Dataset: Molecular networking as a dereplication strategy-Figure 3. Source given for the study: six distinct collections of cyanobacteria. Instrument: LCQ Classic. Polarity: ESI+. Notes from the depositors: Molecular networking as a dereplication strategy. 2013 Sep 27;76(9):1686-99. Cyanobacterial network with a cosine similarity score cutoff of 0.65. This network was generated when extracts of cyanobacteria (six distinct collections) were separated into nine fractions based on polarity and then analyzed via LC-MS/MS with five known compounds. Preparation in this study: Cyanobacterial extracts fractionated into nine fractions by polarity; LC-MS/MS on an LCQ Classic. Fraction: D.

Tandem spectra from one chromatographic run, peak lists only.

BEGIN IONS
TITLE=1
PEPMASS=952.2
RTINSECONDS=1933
952.5 36
893.1 999
674.0 126
673.3 56
627.9 299
615.1 315
595.1 75
591.8 21
555.1 43
END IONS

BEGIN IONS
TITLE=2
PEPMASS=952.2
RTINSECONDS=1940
950.6 35
893.2 999
673.9 169
673.0 59
627.9 350
615.1 426
594.8 92
592.6 26
555.0 41
END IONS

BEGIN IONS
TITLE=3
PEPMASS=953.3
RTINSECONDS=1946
894.2 542
893.2 999
866.1 48
674.9 122
673.8 244
643.1 42
629.0 187
627.9 316
616.1 93
615.1 262
595.0 63
555.0 62
END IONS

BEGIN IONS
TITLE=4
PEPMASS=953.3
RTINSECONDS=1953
951.7 34
894.2 491
893.2 999
866.3 20
675.0 161
673.9 183
643.1 31
629.0 164
627.9 293
627.2 22
616.1 131
615.1 215
596.2 27
595.4 40
594.7 26
556.2 21
555.0 52
END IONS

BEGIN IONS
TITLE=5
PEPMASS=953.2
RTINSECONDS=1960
894.2 455
893.2 999
866.0 21
675.0 155
674.0 212
643.0 44
629.0 180
628.0 425
616.1 107
615.1 294
596.4 20
595.1 73
593.8 22
556.2 27
555.1 58
END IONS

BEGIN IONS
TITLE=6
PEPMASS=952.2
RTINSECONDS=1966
893.2 999
892.3 31
674.0 156
673.0 35
627.9 280
627.1 27
615.1 360
595.0 59
592.1 32
555.1 60
END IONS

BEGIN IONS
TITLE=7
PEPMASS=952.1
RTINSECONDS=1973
893.2 999
892.3 21
673.9 157
672.9 28
671.9 29
627.9 230
615.1 296
595.3 28
594.7 75
554.9 52
END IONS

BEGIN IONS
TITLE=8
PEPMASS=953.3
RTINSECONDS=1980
894.2 508
893.2 999
866.3 24
674.9 206
673.9 224
673.2 29
647.1 21
643.1 172
629.0 132
627.9 292
616.1 86
615.1 242
596.2 25
595.2 96
556.1 23
555.1 58
END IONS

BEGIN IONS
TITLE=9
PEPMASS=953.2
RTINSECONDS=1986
894.2 514
893.3 999
675.0 358
673.9 234
643.0 317
629.0 175
627.9 345
616.2 125
615.1 279
596.3 28
595.5 54
594.8 24
556.2 27
555.1 55
END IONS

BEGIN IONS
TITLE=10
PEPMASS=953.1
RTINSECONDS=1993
894.2 524
893.2 999
866.2 22
675.0 405
673.9 172
643.0 342
629.0 132
627.9 326
616.2 111
615.1 292
596.0 40
594.9 80
556.0 23
555.0 57
END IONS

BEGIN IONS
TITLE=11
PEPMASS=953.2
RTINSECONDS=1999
953.5 37
894.2 540
893.3 999
675.0 443
673.9 180
643.0 421
629.0 210
627.9 293
616.1 102
615.1 340
596.3 50
595.3 90
594.4 71
593.7 20
555.0 54
END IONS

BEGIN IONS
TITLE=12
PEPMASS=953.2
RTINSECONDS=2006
894.3 466
893.2 999
675.0 625
674.0 234
673.3 31
643.1 639
629.0 103
627.9 408
616.1 103
615.0 306
595.9 43
594.9 62
593.9 36
555.0 58
END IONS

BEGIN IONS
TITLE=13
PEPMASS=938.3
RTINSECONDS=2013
938.6 21
879.2 999
659.9 431
659.1 37
627.9 467
627.0 32
601.1 652
600.5 33
595.1 97
594.3 60
592.6 23
591.5 20
555.0 105
END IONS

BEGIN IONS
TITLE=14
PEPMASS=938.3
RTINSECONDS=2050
879.2 999
660.0 532
659.4 39
627.9 464
601.1 719
595.5 51
594.9 132
593.1 20
588.8 21
555.1 83
END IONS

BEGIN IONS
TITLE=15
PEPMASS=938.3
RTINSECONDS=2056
879.2 999
659.9 688
627.9 466
601.2 721
595.4 82
594.8 102
593.5 38
583.5 22
555.1 102
END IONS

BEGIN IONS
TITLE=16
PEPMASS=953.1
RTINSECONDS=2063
894.2 145
893.2 293
675.0 999
673.9 188
643.1 793
629.0 43
627.9 80
616.2 41
615.1 160
595.3 35
594.5 25
555.0 34
END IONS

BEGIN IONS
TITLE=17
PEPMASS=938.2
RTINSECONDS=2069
879.2 999
878.5 22
659.9 611
627.9 358
601.1 750
595.5 43
594.8 79
563.5 22
555.1 111
END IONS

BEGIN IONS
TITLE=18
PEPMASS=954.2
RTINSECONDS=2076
895.2 60
894.3 115
676.0 354
675.0 999
673.9 25
644.0 234
643.1 682
623.6 22
616.0 29
615.2 28
611.3 37
END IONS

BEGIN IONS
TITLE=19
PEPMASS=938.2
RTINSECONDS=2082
879.1 999
659.9 709
659.3 37
627.9 409
601.1 793
595.5 42
594.8 66
594.1 25
555.1 118
END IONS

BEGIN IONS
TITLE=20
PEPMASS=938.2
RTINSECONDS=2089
879.2 999
659.9 742
628.0 328
601.1 750
595.2 84
594.2 45
555.0 82
END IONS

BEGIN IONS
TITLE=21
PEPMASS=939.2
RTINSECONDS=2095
906.8 23
880.2 581
879.2 999
852.1 25
661.0 419
660.0 967
629.0 274
628.0 472
602.2 267
601.2 934
596.3 22
595.4 84
594.6 28
592.0 30
556.2 29
555.1 77
END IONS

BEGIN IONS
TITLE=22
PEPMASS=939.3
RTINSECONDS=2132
880.2 515
879.2 999
852.1 40
661.0 403
660.0 928
659.3 24
628.9 215
628.0 321
602.1 266
601.1 809
596.5 23
595.4 63
594.4 65
592.7 21
584.1 22
556.1 39
555.1 52
525.4 26
END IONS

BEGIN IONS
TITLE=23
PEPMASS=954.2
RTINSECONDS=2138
895.1 27
894.1 80
676.0 354
675.0 999
644.0 241
643.1 419
617.1 32
616.1 57
615.0 41
END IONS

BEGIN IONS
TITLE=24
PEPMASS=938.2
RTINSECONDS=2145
894.1 25
879.2 813
660.0 752
627.9 340
601.2 999
594.9 96
555.1 53
END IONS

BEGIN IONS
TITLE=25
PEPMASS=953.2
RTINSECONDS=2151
894.2 43
893.1 130
675.0 999
674.0 377
673.3 29
643.0 522
628.9 29
616.1 136
615.1 270
END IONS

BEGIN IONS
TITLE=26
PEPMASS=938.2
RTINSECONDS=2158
906.4 26
904.9 53
879.2 955
660.0 900
659.1 56
627.9 336
627.2 56
624.3 26
601.1 999
595.0 113
593.7 47
555.1 52
END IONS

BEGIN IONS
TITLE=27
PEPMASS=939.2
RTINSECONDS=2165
907.0 38
880.2 527
879.2 999
852.3 38
821.2 32
661.0 473
660.0 956
633.2 28
629.0 222
627.9 337
602.2 332
601.2 898
596.2 60
595.2 66
594.5 31
574.2 41
555.1 98
543.2 30
END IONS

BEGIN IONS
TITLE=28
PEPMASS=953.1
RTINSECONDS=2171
894.2 92
893.2 196
675.0 999
673.9 550
643.0 537
628.9 33
627.9 38
623.4 20
616.0 111
615.1 230
END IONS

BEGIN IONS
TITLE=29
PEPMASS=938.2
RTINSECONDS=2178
938.5 40
904.9 21
879.1 700
661.0 29
660.0 863
659.1 40
627.9 215
601.1 999
594.7 90
555.1 103
END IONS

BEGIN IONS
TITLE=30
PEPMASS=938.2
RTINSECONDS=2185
906.3 37
905.1 33
879.2 517
878.6 29
659.9 752
628.0 224
601.1 999
595.3 26
594.5 70
555.1 39
END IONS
